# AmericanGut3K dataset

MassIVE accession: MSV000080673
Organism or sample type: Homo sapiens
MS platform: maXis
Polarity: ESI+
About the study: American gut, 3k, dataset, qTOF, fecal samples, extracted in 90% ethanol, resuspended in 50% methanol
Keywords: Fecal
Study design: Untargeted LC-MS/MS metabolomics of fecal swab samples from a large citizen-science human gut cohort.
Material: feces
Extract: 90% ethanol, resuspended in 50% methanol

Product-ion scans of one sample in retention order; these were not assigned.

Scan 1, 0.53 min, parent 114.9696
m/z 74.938;5, 90.947;100, 92.949;4, 100.942;11, 108.958;33, 109.962;5, 114.966;9

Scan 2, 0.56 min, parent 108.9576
m/z 77.998;4, 87.004;83, 95.010;6, 96.009;100, 97.007;4, 99.014;4, 105.017;3

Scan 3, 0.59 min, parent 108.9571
m/z 86.005;7, 87.005;54, 87.119;3, 88.006;3, 95.012;11, 96.010;100, 99.013;9, 99.946;6, 104.016;3, 105.015;7, 106.015;3

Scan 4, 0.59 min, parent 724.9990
m/z 173.967;15, 214.992;10, 266.893;11, 311.953;10, 356.889;11, 398.975;11, 412.737;10, 434.961;18, 455.976;15, 463.811;10, 465.427;10, 489.745;10, 519.584;11, 520.810;10, 520.982;11, 538.916;10, 547.334;11, 555.919;10, 575.938;16, 582.015;15, 602.015;35, 603.009;11, 625.600;10, 627.944;12, 637.749;11, 641.966;12, 642.131;9, 642.670;11, 644.012;16, 661.945;11, 681.957;17, 698.591;10, 701.894;16, 701.958;100, 702.968;37, 703.964;93

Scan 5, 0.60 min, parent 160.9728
m/z 88.935;10, 90.946;22, 91.021;6, 97.945;5, 97.970;87, 98.968;14, 102.954;7, 112.926;7, 113.963;100, 114.958;11, 115.943;7, 115.964;6, 115.981;23, 117.980;7, 118.944;18, 119.977;7, 127.982;11, 128.946;10, 131.973;37, 132.962;13, 133.977;9, 134.986;12, 135.944;6, 136.952;23, 141.962;30, 144.981;7, 148.950;7, 148.975;7, 150.985;25, 153.953;8, 154.958;12, 160.972;22

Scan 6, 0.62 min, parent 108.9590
m/z 77.998;4, 86.005;8, 86.982;4, 87.005;56, 96.011;100, 97.014;6, 98.013;4, 99.017;9, 99.131;4, 99.948;7, 100.942;3, 105.016;15

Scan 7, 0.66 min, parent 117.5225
m/z 74.953;29, 76.933;30, 88.953;48, 92.950;51, 97.006;100, 103.955;35, 105.994;35, 108.959;36

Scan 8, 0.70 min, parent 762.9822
m/z 214.978;5, 228.035;5, 246.002;5, 266.992;5, 269.939;5, 331.952;5, 349.966;5, 366.367;5, 393.922;5, 393.968;8, 413.983;12, 436.986;7, 457.984;5, 476.897;5, 477.996;9, 520.025;6, 527.923;7, 538.003;11, 540.004;11, 542.012;6, 582.009;13, 602.024;43, 639.884;4, 675.937;5, 677.950;5, 693.967;11, 695.971;53, 696.972;14, 701.959;5, 711.980;5, 721.969;16, 725.900;6, 739.911;7, 739.965;100, 740.964;19, 741.938;7

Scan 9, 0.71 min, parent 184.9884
m/z 97.969;30, 98.969;20, 99.979;10, 100.968;8, 113.964;7, 114.965;19, 115.981;7, 116.972;34, 117.979;100, 119.976;22, 125.989;11, 127.077;8, 127.977;10, 131.972;31, 132.961;10, 132.978;26, 136.952;15, 141.956;16, 142.867;8, 142.960;28, 145.008;7, 146.959;6, 153.962;17, 154.964;10, 159.967;69, 160.972;88, 161.970;91, 162.006;7, 174.985;11, 177.978;22, 178.983;19, 179.955;7, 179.980;51, 180.984;7, 181.950;38, 184.987;12

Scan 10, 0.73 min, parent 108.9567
m/z 87.004;77, 89.039;4, 90.903;4, 90.988;4, 95.014;15, 96.010;100, 99.014;4, 100.950;3, 104.020;4, 105.014;8

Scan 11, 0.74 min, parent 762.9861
m/z 219.885;4, 243.937;7, 269.932;8, 270.936;4, 331.948;9, 352.024;4, 357.214;4, 371.969;10, 377.828;4, 455.996;5, 457.978;5, 482.044;4, 518.009;6, 538.022;5, 540.009;16, 572.176;5, 597.830;6, 602.025;17, 622.041;5, 671.199;6, 675.943;7, 677.983;7, 678.195;4, 693.954;10, 695.974;50, 696.970;8, 703.666;5, 704.130;4, 719.954;4, 721.953;20, 722.957;7, 737.976;21, 739.963;100, 740.928;7, 740.964;8, 741.970;8

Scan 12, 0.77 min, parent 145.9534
m/z 74.954;6, 89.937;5, 90.948;19, 101.059;9, 117.962;8, 118.068;10, 118.085;7, 118.945;22, 118.973;13, 121.965;79, 122.988;8, 123.965;100, 123.992;10, 128.942;4, 129.969;5, 135.046;5, 135.974;5, 136.952;37, 141.997;7

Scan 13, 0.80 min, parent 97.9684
m/z 74.954;4, 82.997;5, 86.005;6, 87.003;93, 90.947;19, 95.008;9, 96.009;100, 97.970;10

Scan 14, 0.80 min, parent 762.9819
m/z 159.025;4, 194.896;4, 244.917;4, 245.947;4, 254.926;5, 288.933;4, 328.991;4, 329.964;5, 349.962;7, 352.001;4, 374.953;4, 393.981;6, 398.972;4, 455.990;8, 475.988;6, 517.995;8, 520.000;10, 527.919;6, 540.008;15, 582.013;4, 602.024;31, 611.953;6, 635.958;4, 647.266;4, 655.954;5, 673.979;4, 677.965;15, 693.951;4, 695.975;53, 696.971;10, 713.966;4, 721.944;10, 739.894;4, 739.965;100, 740.960;19, 741.971;12

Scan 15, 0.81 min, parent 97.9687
m/z 87.004;41, 90.948;9, 96.010;100, 97.968;9

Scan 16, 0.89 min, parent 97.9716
m/z 86.005;8, 86.871;7, 87.004;55, 90.949;4, 94.992;5, 95.009;3, 96.009;100

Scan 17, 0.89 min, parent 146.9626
m/z 74.951;8, 89.058;6, 90.949;13, 102.947;8, 105.963;8, 108.957;8, 118.943;18, 118.967;8, 119.968;7, 123.965;100, 124.013;16, 126.045;5, 135.962;7, 136.953;92, 137.984;7, 138.994;8

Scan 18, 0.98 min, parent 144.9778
m/z 74.950;7, 84.960;5, 91.054;4, 99.964;4, 103.955;4, 105.939;7, 112.016;6, 113.962;3, 117.936;4, 117.980;7, 119.977;16, 121.966;100, 122.002;3, 122.015;4, 125.981;5, 131.954;3, 133.035;12, 134.029;7, 136.955;6, 142.041;15, 144.982;25

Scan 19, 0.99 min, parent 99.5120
m/z 78.000;9, 87.004;60, 90.949;5, 96.010;100, 97.010;4

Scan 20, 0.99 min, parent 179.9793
m/z 90.946;5, 91.054;7, 95.969;17, 97.967;5, 111.969;65, 113.982;18, 114.958;10, 129.979;27, 134.948;5, 139.964;21, 140.954;8, 144.982;6, 149.969;8, 152.998;6, 153.975;4, 156.974;8, 157.973;100, 159.962;10, 175.986;14, 177.974;5

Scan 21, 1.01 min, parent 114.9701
m/z 74.937;6, 90.948;100, 92.950;4, 100.943;11, 108.958;20, 110.955;5

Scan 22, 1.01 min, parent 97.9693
m/z 77.998;4, 86.007;10, 87.004;32, 90.947;17, 95.015;6, 96.010;100, 97.970;9

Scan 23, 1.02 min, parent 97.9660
m/z 77.994;9, 87.003;67, 90.950;14, 95.011;23, 95.865;7, 96.010;100, 97.969;4

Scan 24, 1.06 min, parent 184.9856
m/z 84.962;9, 97.970;23, 98.971;40, 108.962;11, 113.964;21, 114.840;9, 114.967;19, 115.980;9, 116.971;55, 117.980;100, 118.940;16, 118.971;12, 119.978;15, 126.954;12, 128.950;9, 129.969;8, 131.973;34, 132.970;11, 133.974;19, 139.991;10, 141.960;26, 142.960;38, 143.958;24, 146.970;15, 149.984;9, 155.982;9, 159.969;35, 160.972;87, 161.969;76, 162.974;19, 163.937;27, 163.966;13, 177.988;14, 178.982;32, 179.979;59, 181.953;32

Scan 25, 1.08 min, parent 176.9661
m/z 114.968;88, 114.983;50, 117.934;54, 119.051;70, 128.948;72, 141.956;54, 146.961;92, 152.033;32, 153.936;56, 154.939;54, 155.977;36, 158.948;64, 158.961;100, 164.974;46

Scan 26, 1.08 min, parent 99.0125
m/z 77.999;9, 87.004;58, 96.011;100, 97.010;7, 99.012;5

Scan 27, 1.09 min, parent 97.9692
m/z 82.998;5, 87.004;100, 88.952;7, 92.011;4, 96.009;79, 97.968;5

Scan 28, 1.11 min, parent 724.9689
m/z 308.972;8, 325.363;6, 337.955;6, 352.945;6, 374.939;6, 400.975;7, 435.981;7, 455.993;13, 471.923;7, 524.621;6, 540.011;11, 560.973;6, 562.029;6, 582.008;15, 583.016;6, 588.581;8, 593.062;6, 597.255;6, 602.001;8, 602.644;7, 626.958;7, 629.156;8, 637.964;8, 646.642;7, 681.891;9, 681.937;7, 683.964;8, 695.985;8, 701.961;100, 702.596;6, 702.966;10, 703.957;35, 704.805;7, 704.971;6, 721.955;13, 724.974;47

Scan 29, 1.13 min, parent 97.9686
m/z 74.953;5, 86.008;9, 87.005;77, 87.084;5, 90.946;10, 95.011;5, 96.009;100, 97.968;15

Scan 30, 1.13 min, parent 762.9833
m/z 142.122;5, 208.962;5, 245.934;7, 286.933;6, 287.947;9, 292.926;5, 312.962;5, 329.956;5, 373.983;6, 395.967;6, 415.974;9, 416.955;6, 455.994;8, 457.984;8, 477.998;6, 502.020;6, 519.964;6, 520.000;9, 540.013;15, 602.031;46, 603.021;9, 677.969;25, 678.953;11, 682.818;5, 692.779;6, 695.973;57, 696.975;6, 697.995;10, 713.986;6, 721.981;8, 737.983;7, 739.741;5, 739.961;100, 740.964;16, 741.972;9, 757.971;5

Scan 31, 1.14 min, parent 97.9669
m/z 86.007;6, 87.005;100, 90.946;7, 94.999;4, 95.016;5, 96.010;87, 97.968;25

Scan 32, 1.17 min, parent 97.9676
m/z 86.007;5, 87.005;54, 87.108;4, 89.014;4, 90.947;11, 95.012;4, 96.009;100, 97.969;15

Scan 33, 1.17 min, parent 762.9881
m/z 168.024;5, 246.918;6, 247.937;13, 252.927;5, 254.927;5, 267.932;4, 289.946;6, 365.990;4, 373.961;5, 393.972;11, 413.973;6, 415.972;5, 435.976;7, 477.983;9, 502.011;10, 520.002;11, 540.007;23, 567.580;4, 593.652;6, 602.024;31, 611.970;4, 622.028;6, 677.957;17, 694.999;7, 695.968;50, 696.987;7, 710.078;6, 713.971;5, 721.968;15, 722.940;5, 736.854;4, 737.940;4, 739.961;100, 740.022;5, 740.968;17, 741.975;6

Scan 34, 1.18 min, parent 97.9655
m/z 78.001;4, 84.949;5, 86.008;15, 86.032;4, 87.005;100, 88.008;6, 90.945;7, 95.013;3, 96.011;75, 96.051;4

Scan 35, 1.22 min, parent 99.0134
m/z 87.005;39, 90.948;15, 96.010;100, 99.013;13

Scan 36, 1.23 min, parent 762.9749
m/z 170.969;5, 183.953;6, 248.983;5, 287.955;5, 289.935;10, 331.948;7, 333.960;4, 336.958;5, 358.874;6, 393.970;8, 398.973;6, 413.970;4, 415.977;5, 455.985;7, 465.891;7, 502.015;6, 518.004;8, 538.009;6, 540.005;23, 571.952;5, 581.996;6, 602.025;34, 622.032;5, 673.955;5, 677.967;20, 695.974;45, 703.969;5, 717.963;5, 719.973;8, 721.959;13, 737.960;10, 739.965;100, 740.966;19, 741.969;10, 743.509;5, 759.953;5

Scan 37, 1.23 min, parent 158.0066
m/z 78.998;8, 89.938;8, 97.006;8, 97.968;4, 106.992;37, 111.966;12, 113.964;17, 114.970;31, 115.978;4, 116.976;15, 124.966;7, 125.002;100, 126.003;4, 128.952;48, 129.979;21, 131.973;16, 133.961;6, 133.976;13, 134.981;13, 135.944;36, 135.972;7, 138.896;5, 139.968;10, 141.957;15, 146.960;60, 151.959;6, 152.999;8, 153.956;45

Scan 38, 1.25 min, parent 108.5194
m/z 86.007;29, 87.003;61, 90.906;31, 90.948;35, 96.009;100, 98.018;34, 99.012;22, 104.021;41, 105.014;26

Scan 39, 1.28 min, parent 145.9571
m/z 74.951;6, 90.950;6, 90.992;7, 95.951;5, 117.956;7, 118.965;5, 119.974;9, 121.967;100, 122.019;21, 123.965;25, 124.966;10, 126.964;7, 133.957;6, 135.009;8, 136.952;11

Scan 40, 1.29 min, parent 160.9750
m/z 90.948;34, 94.942;5, 97.968;59, 98.973;13, 99.972;6, 106.945;7, 113.963;68, 114.960;5, 115.979;21, 116.051;6, 116.970;6, 117.977;6, 118.933;5, 123.079;5, 130.975;7, 131.942;5, 131.975;100, 132.975;5, 133.954;4, 133.989;4, 135.993;6, 136.955;10, 137.955;7, 141.958;70, 142.955;5, 148.967;6, 149.949;4, 149.984;18, 150.952;4, 151.020;7, 154.957;10, 156.948;7, 156.992;5, 159.129;6
